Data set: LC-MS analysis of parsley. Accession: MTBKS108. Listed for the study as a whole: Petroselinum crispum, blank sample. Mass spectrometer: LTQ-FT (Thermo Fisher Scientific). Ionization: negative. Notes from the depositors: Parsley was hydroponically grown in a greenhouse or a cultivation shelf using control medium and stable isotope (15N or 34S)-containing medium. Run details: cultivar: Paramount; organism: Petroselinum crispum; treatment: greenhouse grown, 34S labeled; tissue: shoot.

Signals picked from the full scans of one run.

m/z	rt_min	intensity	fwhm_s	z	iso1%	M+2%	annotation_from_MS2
386.940	9.75	1.6e5	44	1	32	37
500.920	9.75	1.6e5	40	1	46	48
518.895	9.75	1.5e5	47	1	20	11
517.899	9.75	1.2e5	47	-	-	-
516.897	9.85	3.7e5	47	-	-	-
272.959	9.95	4.6e5	42	-	-	-
402.917	9.99	4.0e5	47	-	-	-
532.875	9.99	3.8e5	42	1	21	25
288.937	9.99	3.0e5	47	1	4	11
418.895	10.02	2.6e5	37	1	4	12
548.853	10.02	1.9e5	30	1	12	13
662.833	10.02	1.2e5	33	1	29	25
716.688	10.80	3.7e5	15	1	15	51
632.728	10.80	3.7e5	17	1	6	41
548.767	10.80	3.4e5	17	1	5	35
800.650	10.80	2.9e5	15	1	21	65
380.844	10.80	2.6e5	17	1	5	24
884.612	10.80	2.4e5	15	1	22	74
464.805	10.84	3.0e5	17	1	5	28
968.574	10.84	1.9e5	15	1	25	86
296.883	10.84	1.6e5	17	-	-	-
640.680	11.12	1.3e5	9	-	-	-
724.641	11.12	1.2e5	11	1	18	36
565.048	11.22	1.8e5	11	1	14	-	C15H23N2O17P2-
716.689	11.26	3.8e5	27	1	18	55
884.611	11.26	2.2e5	27	1	22	74
800.650	11.30	3.1e5	27	1	24	60
634.726	11.30	1.8e5	27	1	8	-
968.573	11.30	1.6e5	27	1	32	80
722.654	11.38	1.4e5	12	1	14	53
600.738	11.38	1.3e5	12	-	-	-
684.699	11.38	1.1e5	12	-	-	-
806.616	11.42	1.4e5	12	1	13	63
632.728	11.45	3.8e5	27	1	9	-
548.767	11.45	3.8e5	30	1	7	46
464.805	11.45	2.9e5	30	-	-	-
380.844	11.49	2.8e5	30	1	5	28
296.882	11.49	2.4e5	30	-	-	-
466.803	11.49	1.2e5	30	-	-	-
706.660	11.53	1.4e5	9	-	-	-
622.699	11.53	1.4e5	9	-	-	-
790.621	11.53	1.3e5	9	1	16	97
538.738	11.53	1.3e5	9	-	-	-
874.583	11.53	1.2e5	9	-	-	-
876.580	11.53	1.1e5	9	-	-	-
708.657	11.53	1.1e5	9	-	-	-
487.178	11.90	3.6e5	13	1	15	2
394.231	11.90	2.1e5	9	1	13	-
291.131	11.90	1.7e5	13	1	10	-
488.162	12.09	1.2e5	13	1	15	-
326.109	12.12	1.7e5	11	1	12	-
227.077	12.41	1.3e5	20	1	8	-
181.071	12.49	1.3e5	13	1	4	-
343.125	12.52	3.7e5	13	1	14	2
389.130	12.52	2.6e5	15	1	12	-
733.261	12.52	1.3e5	11	1	20	7
893.298	12.56	3.3e5	11	1	36	10
581.194	12.56	1.6e5	24	1	20	6
650.215	12.56	1.4e5	15	1	21	5
549.167	12.59	1.7e6	13	1	17	3
503.162	12.59	6.1e5	13	1	18	2
1053.335	12.59	4.7e5	11	1	38	13
539.139	12.59	2.7e5	13	1	16	29
891.282	12.59	1.8e5	11	1	34	-
1007.329	12.59	1.3e5	9	1	38	11
387.115	12.59	1.3e5	15	1	15	-
679.216	12.63	1.7e5	17	1	22	7
165.040	12.63	1.3e5	17	1	8	-
1043.307	12.63	1.1e5	11	1	39	30
741.229	12.67	4.8e5	15	1	28	5
669.209	12.70	1.1e6	13	1	21	5
1070.327	12.70	4.5e5	11	1	37	12
711.220	12.70	2.7e5	17	1	26	6
910.290	12.70	2.4e5	11	1	28	9
509.173	12.70	2.1e5	19	1	17	3
908.274	12.70	2.0e5	11	1	31	-
639.199	12.70	1.4e5	15	1	18	-
566.157	12.73	2.6e6	13	1	17	3
507.157	12.73	1.4e5	17	1	18	6
406.120	12.77	3.3e5	15	1	11	2
667.109	12.77	1.1e5	17	1	20	7
551.183	12.81	1.5e5	24	1	19	-
376.110	12.81	1.3e5	11	1	10	-
374.094	12.92	1.7e5	11	1	9	-
908.274	13.00	1.3e5	9	1	33	-
847.173	13.00	1.3e5	9	-	-	-
716.211	13.00	1.1e5	9	1	24	-
891.284	13.03	3.6e5	11	1	33	8
819.263	13.03	1.1e5	9	1	23	-
746.219	13.06	3.7e6	11	1	24	5
1088.338	13.06	4.0e5	11	1	37	13
477.147	13.06	3.8e5	15	1	15	3
1430.457	13.06	1.6e5	8	1	59	24
404.104	13.18	4.4e6	20	1	9	2
387.114	13.25	3.4e6	22	1	10	2
341.109	13.25	2.2e6	22	1	9	1
1071.347	13.25	7.3e5	22	1	35	13
1025.341	13.25	6.4e5	22	1	36	12
1367.462	13.25	2.8e5	22	1	51	19
729.230	13.29	8.9e6	22	1	26	6
683.225	13.29	2.1e6	22	1	24	4
549.168	13.36	7.6e5	22	1	18	3
891.283	13.40	3.9e5	13	1	30	5
719.203	13.40	1.2e5	33	1	28	28
533.172	13.47	6.5e6	20	1	17	2
875.286	13.47	1.8e6	11	1	28	7
1217.404	13.47	2.5e5	13	1	45	21
191.056	13.51	1.5e6	17	1	9	2
191.056	13.51	8.1e5	11	1	16	3
695.224	13.57	1.6e6	15	1	25	6
1037.339	13.57	5.8e5	13	1	41	12
1199.392	13.57	2.0e5	11	1	52	16
191.056	13.65	1.5e6	13	1	7	2
383.119	13.69	3.6e6	19	1	11	2
191.056	13.72	1.4e6	17	1	8	1
191.056	13.72	1.3e6	17	1	9	2
421.075	13.72	1.3e5	20	1	14	7
665.214	13.72	1.1e5	17	1	30	22
763.190	13.76	1.9e5	26	1	34	7
605.157	13.76	1.1e5	15	1	25	-
191.056	13.79	7.9e5	11	-	-	-
521.172	13.83	3.0e5	11	1	19	3
415.109	13.87	1.3e5	13	1	11	-
551.182	13.93	1.4e6	10	1	17	-
401.130	13.93	2.0e5	8	-	-	-
893.297	13.93	1.3e5	8	1	31	-
419.141	13.97	4.8e5	8	-	-	-
1055.351	13.97	1.3e5	8	-	-	-
683.225	13.97	1.3e5	12	1	29	-
713.234	14.00	2.3e6	6	1	21	-
209.067	14.00	1.2e6	10	1	5	-
507.193	14.00	2.9e5	8	1	17	-
401.094	14.00	2.6e5	6	-	-	-
603.178	14.00	1.3e5	9	1	22	-
679.193	14.04	4.1e5	5	1	26	-
385.099	14.04	2.3e5	7	1	13	-
841.245	14.04	1.2e5	7	1	34	-
769.224	14.04	1.1e5	5	1	30	-
337.078	14.06	5.1e5	10	1	11	2
619.172	14.06	4.6e5	10	1	24	4
605.193	14.06	3.8e5	10	1	24	4
781.224	14.06	2.3e5	10	-	-	-
441.088	14.06	2.2e5	10	1	14	-
795.203	14.06	1.7e5	8	1	38	-
175.025	14.06	1.6e5	10	-	-	-
819.203	14.06	1.4e5	8	1	27	6
643.172	14.06	1.4e5	10	-	-	-
351.057	14.09	1.2e5	8	1	12	-
308.072	14.09	1.2e5	10	1	11	-
603.141	14.09	1.1e5	10	1	18	-
445.002	14.63	1.2e5	22	1	12	6
545.135	14.68	5.9e5	31	1	17	3
203.020	14.68	1.8e5	27	1	6	2
407.047	14.68	1.2e5	17	1	14	2
475.130	15.16	1.9e5	39	1	14	2
533.136	15.77	2.2e5	58	1	18	3
475.130	16.94	1.4e5	78	1	15	2
605.193	20.71	3.2e5	9	1	23	3
337.078	20.71	2.7e5	9	1	9	1	C12H17O11-
619.172	20.74	2.9e5	9	1	20	4
685.182	25.69	1.4e5	26	1	25	6
647.203	25.98	2.1e5	14	1	24	4
538.108	26.16	1.1e5	38	1	15	101
661.182	26.25	4.0e5	11	1	22	4
538.108	27.29	2.8e5	13	1	15	97
295.104	27.29	1.8e5	32	1	7	-
421.135	27.34	1.6e5	13	1	13	1
409.171	28.08	2.0e5	55	1	16	1
443.122	28.33	7.8e5	15	1	13	2
409.171	28.84	2.2e5	18	1	14	1
447.150	28.93	5.3e5	13	1	16	1
493.156	28.93	1.1e5	15	1	17	2
539.198	29.10	1.1e5	13	1	21	2
353.145	29.27	1.1e5	16	1	12	1
299.077	30.06	1.7e5	29	1	10	1
361.114	30.10	1.5e5	15	1	13	2
351.130	30.48	1.6e5	23	1	11	-
513.182	30.65	2.9e5	25	1	17	3
409.171	30.73	1.5e6	15	1	16	1
773.344	30.73	5.8e5	12	1	32	7
363.166	30.73	2.7e5	15	1	12	1
795.292	30.78	3.8e5	12	1	31	6
509.188	30.94	1.1e5	14	1	17	-
541.214	30.98	2.0e5	17	1	19	3
741.246	30.98	1.1e5	19	1	27	6
431.119	31.06	1.5e6	26	1	15	1
863.245	31.06	5.4e5	14	1	32	9
650.230	31.06	4.7e5	14	1	25	4
477.125	31.06	3.5e5	29	1	16	-
747.199	31.09	1.8e5	12	1	30	5
783.256	31.09	1.1e5	16	1	29	8
315.072	31.18	1.2e5	17	1	10	2
727.193	31.21	3.1e5	24	1	25	5
375.166	31.29	1.2e5	14	1	15	-
351.130	31.29	1.1e5	22	1	12	-
363.166	31.45	1.1e5	10	1	13	-
433.099	31.50	3.9e5	36	1	14	1
409.172	31.50	2.6e5	14	-	-	-
395.192	31.50	1.4e5	17	1	15	-
839.318	31.54	1.3e5	15	1	35	7
